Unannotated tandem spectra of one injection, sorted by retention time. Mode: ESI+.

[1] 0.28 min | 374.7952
# DOMINANT, > 25 %
112.896 / 180.904 / 196.877 / 198.877
# INTERMEDIATE, 5–25 %
114.894 / 164.930 / 184.986 / 196.019 / 196.983 / 200.092 / 202.887 / 212.852 / 215.004 / 218.942 / 220.903 / 244.869 / 260.845 / 268.144 / 297.113 / 320.810 / 336.775 / 338.822

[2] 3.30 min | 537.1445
# DOMINANT, > 25 %
205.018 / 223.030 / 241.038 / 259.049 / 371.084
# INTERMEDIATE, 5–25 %
98.922 / 107.034 / 144.820 / 173.123 / 178.997 / 182.023 / 190.089 / 207.030 / 209.004 / 224.032 / 235.153 / 249.171 / 257.173 / 372.093 / 391.118 / 440.195 / 460.259

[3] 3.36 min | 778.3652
# DOMINANT, > 25 %
138.053 / 186.080 / 204.087 / 569.220
# INTERMEDIATE, 5–25 %
103.049 / 126.084 / 127.053 / 174.037 / 193.821 / 204.119 / 227.123 / 366.144 / 366.207 / 443.279 / 444.812 / 457.448 / 465.266 / 540.282 / 548.636 / 591.138 / 609.911 / 612.014

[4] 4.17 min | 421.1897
# DOMINANT, > 25 %
189.023 / 207.033 / 225.046
# INTERMEDIATE, 5–25 %
112.092 / 120.077 / 123.120 / 167.106 / 190.025 / 191.056 / 195.063 / 205.091 / 208.038 / 225.083 / 226.043 / 229.072 / 230.052 / 243.051 / 305.108 / 310.132 / 315.021 / 323.116 / 326.983

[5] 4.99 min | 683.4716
# DOMINANT, > 25 %
353.229 / 354.233
# INTERMEDIATE, 5–25 %
90.063 / 120.077 / 152.996 / 159.061 / 159.104 / 195.071 / 227.106 / 244.195 / 256.103 / 261.106 / 285.174 / 336.105 / 340.712 / 355.238 / 369.226 / 373.190 / 447.037 / 493.091 / 531.939 / 575.249

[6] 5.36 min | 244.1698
# DOMINANT, > 25 %
159.069 / 172.076 / 184.075 / 185.081 / 244.169
# INTERMEDIATE, 5–25 %
59.896 / 128.054 / 130.078 / 136.145 / 149.107 / 156.085 / 158.066 / 160.072 / 168.082 / 170.056 / 173.088 / 177.041 / 186.091 / 193.074 / 197.078 / 198.103 / 242.156

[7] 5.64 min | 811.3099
# DOMINANT, > 25 %
425.138
# INTERMEDIATE, 5–25 %
426.142 / 427.139
# MINOR, ≤ 5 %
409.155 / 428.144

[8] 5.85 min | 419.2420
# DOMINANT, > 25 %
419.244
# INTERMEDIATE, 5–25 %
98.060 / 107.050 / 123.078 / 133.064 / 140.063 / 149.031 / 164.115 / 168.012 / 182.085 / 195.038 / 215.173 / 243.146 / 248.882 / 266.192 / 267.040 / 269.126 / 287.863 / 315.154 / 382.230 / 391.158 / 404.307

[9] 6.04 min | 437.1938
# DOMINANT, > 25 %
437.193
# INTERMEDIATE, 5–25 %
84.080 / 98.062 / 107.086 / 110.977 / 141.001 / 145.049 / 162.049 / 176.113 / 185.050 / 194.065 / 198.994 / 207.026 / 223.059 / 262.122 / 285.044 / 295.115 / 296.918 / 303.122 / 303.178 / 307.004 / 377.214

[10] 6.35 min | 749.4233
# DOMINANT, > 25 %
337.104 / 437.194 / 438.195
# INTERMEDIATE, 5–25 %
159.079 / 184.072 / 269.886 / 301.912 / 308.783 / 335.219 / 337.231 / 345.133 / 370.212 / 395.277 / 417.199 / 423.340 / 437.274 / 439.200 / 454.766 / 480.194 / 498.242 / 575.054 / 646.346

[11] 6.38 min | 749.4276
# DOMINANT, > 25 %
337.102 / 437.193
# INTERMEDIATE, 5–25 %
135.007 / 177.066 / 199.182 / 266.262 / 269.795 / 317.205 / 335.215 / 335.253 / 336.225 / 337.232 / 338.106 / 356.440 / 404.455 / 436.484 / 438.201 / 439.213 / 512.790 / 577.521 / 637.247 / 733.009

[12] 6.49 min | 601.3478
# DOMINANT, > 25 %
323.160
# INTERMEDIATE, 5–25 %
322.273 / 323.218 / 324.164

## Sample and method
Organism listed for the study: Homo sapiens
MS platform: maXis
Preparation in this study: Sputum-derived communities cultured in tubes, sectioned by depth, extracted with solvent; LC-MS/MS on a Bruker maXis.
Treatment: untreated
Material: sputum culture section
Dataset: 3D WinCF Tubes
Tags: cystic fibrosis
Repository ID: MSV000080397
